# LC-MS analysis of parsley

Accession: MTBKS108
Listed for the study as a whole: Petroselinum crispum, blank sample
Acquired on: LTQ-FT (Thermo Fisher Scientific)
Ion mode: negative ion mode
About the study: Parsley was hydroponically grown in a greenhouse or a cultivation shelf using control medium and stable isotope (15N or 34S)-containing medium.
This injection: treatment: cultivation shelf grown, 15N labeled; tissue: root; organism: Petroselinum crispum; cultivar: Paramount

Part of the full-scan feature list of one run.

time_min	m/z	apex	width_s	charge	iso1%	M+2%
33.30	591.1926	1.4e5	28	1	22	-
33.45	477.1012	2.2e5	16	1	15	2
33.65	387.0930	7.6e4	15	1	16	-
33.72	383.1015	1.1e5	29	1	16	5
33.79	415.1007	6.5e5	15	1	13	1
33.98	611.1616	7.2e4	29	1	25	-
34.02	519.1353	3.4e5	14	1	19	2
34.06	443.1923	7.3e4	16	1	16	-
34.13	861.2435	7.7e4	26	1	38	12
34.16	891.2762	1.8e5	12	1	39	11
34.19	445.1345	1.2e6	31	1	16	1
34.23	813.3029	1.3e5	19	1	35	9
34.30	413.1661	4.5e5	15	1	14	1
34.30	367.1609	8.0e4	17	1	15	-
34.34	519.1354	2.1e5	14	-	-	-
34.38	565.1770	4.3e5	22	1	19	3
34.42	417.1402	7.3e4	14	1	20	-
34.58	663.2129	6.4e5	24	1	26	5
34.58	299.0771	2.2e5	9	-	-	-
34.88	417.1034	6.9e5	13	1	13	2
34.88	299.0770	3.1e5	18	1	11	1
34.88	323.1346	9.3e4	19	1	12	-
34.88	623.2189	9.0e4	17	1	27	6
34.88	717.1881	7.1e4	13	1	32	7
34.92	599.1614	2.5e5	27	1	25	4
34.95	593.2086	7.6e4	26	1	24	4
35.21	665.2285	2.4e6	22	1	26	4
35.43	713.2294	6.9e4	24	-	-	-
35.58	425.1660	5.0e5	18	1	14	1
35.58	379.1609	8.1e4	18	1	17	-
35.62	663.2130	5.6e5	23	1	24	-
35.62	461.1663	7.1e4	20	1	24	-
36.03	484.2116	9.0e4	33	-	-	-
36.07	941.3507	8.0e4	18	1	46	14
36.11	457.1347	6.9e5	27	1	17	2
36.11	783.2347	8.7e4	20	1	39	11
36.18	651.1924	2.7e5	15	1	31	5
36.18	325.0927	2.6e5	26	1	13	1
36.18	371.0982	2.6e5	26	1	16	2
36.22	609.1460	9.5e4	19	1	28	5
36.22	809.3081	8.8e4	24	1	38	9
36.28	483.2079	5.0e5	33	-	-	-
36.32	749.2137	1.3e5	20	1	31	7
36.35	663.2134	2.0e5	19	1	25	-
36.67	685.1613	1.0e5	16	1	31	8
36.78	661.1981	7.5e4	18	1	29	-
36.82	751.2286	5.0e5	21	1	26	6
36.90	593.1502	7.7e5	18	1	25	3
36.98	603.1929	7.1e4	23	1	25	-
37.12	507.2082	8.5e4	51	1	23	-
37.23	519.1718	1.3e5	22	1	20	-
37.30	447.1502	1.4e6	15	1	17	1
37.30	749.2136	2.9e5	22	-	-	-
37.30	401.1451	2.8e5	17	1	15	1
37.30	763.2480	1.7e5	13	1	33	7
37.37	565.2501	1.1e5	15	1	25	-
37.41	750.2173	8.0e4	22	1	18	-
37.45	517.1562	1.8e5	26	1	17	2
37.66	459.1506	2.2e5	20	1	18	2
37.66	361.0961	1.8e5	15	1	14	3
37.66	563.2346	7.2e4	15	1	25	4
37.69	559.1668	1.2e5	22	1	20	-
37.73	583.2024	1.3e6	18	1	25	4
37.73	515.1407	8.9e4	24	1	22	3
37.85	771.1982	1.9e5	16	1	31	8
37.89	741.2452	2.3e5	16	1	28	7
37.93	501.1615	1.1e5	20	-	-	-
37.93	799.2304	9.0e4	23	1	37	9
38.19	425.1245	1.5e5	14	1	17	-
38.27	503.1767	4.7e5	18	1	19	2
38.27	551.1769	2.5e5	45	1	26	4
38.56	501.1611	2.6e5	17	1	19	2
38.63	377.1816	7.2e4	15	1	19	-
38.71	431.1921	8.5e4	16	1	18	-
38.91	531.1352	2.9e5	27	1	19	2
38.95	507.2081	1.2e5	26	1	21	3
38.99	479.1172	1.0e5	16	1	16	2
38.99	695.1457	9.2e4	19	1	30	6
39.45	695.2178	2.1e6	22	1	30	5
39.65	569.2088	1.3e5	23	1	22	4
39.69	565.1773	2.0e5	15	1	21	3
39.69	509.2242	1.4e5	21	1	20	-
39.69	503.1774	1.2e5	16	1	23	-
39.72	519.1721	2.8e5	15	1	19	3
39.72	635.1653	1.7e5	18	1	25	-
39.76	553.1921	3.3e6	21	1	26	4
39.76	627.1563	4.3e5	19	1	25	4
39.76	581.1508	4.0e5	17	1	22	4
39.80	397.1868	9.5e4	17	1	21	-
39.83	895.2889	7.3e4	21	1	44	13
40.05	543.1355	2.6e5	22	1	22	3
40.05	549.1825	2.0e5	13	1	24	21
40.08	781.2399	3.2e5	18	1	31	8
40.08	573.1825	1.1e5	18	1	20	3
40.12	503.2032	1.3e5	18	1	23	2
40.16	521.1660	6.5e5	16	1	22	2
40.19	589.1771	1.5e5	23	1	27	-
40.31	709.1981	1.0e5	21	1	32	7
40.39	623.1976	8.7e4	23	1	29	-
40.47	559.1667	7.3e4	21	1	28	4
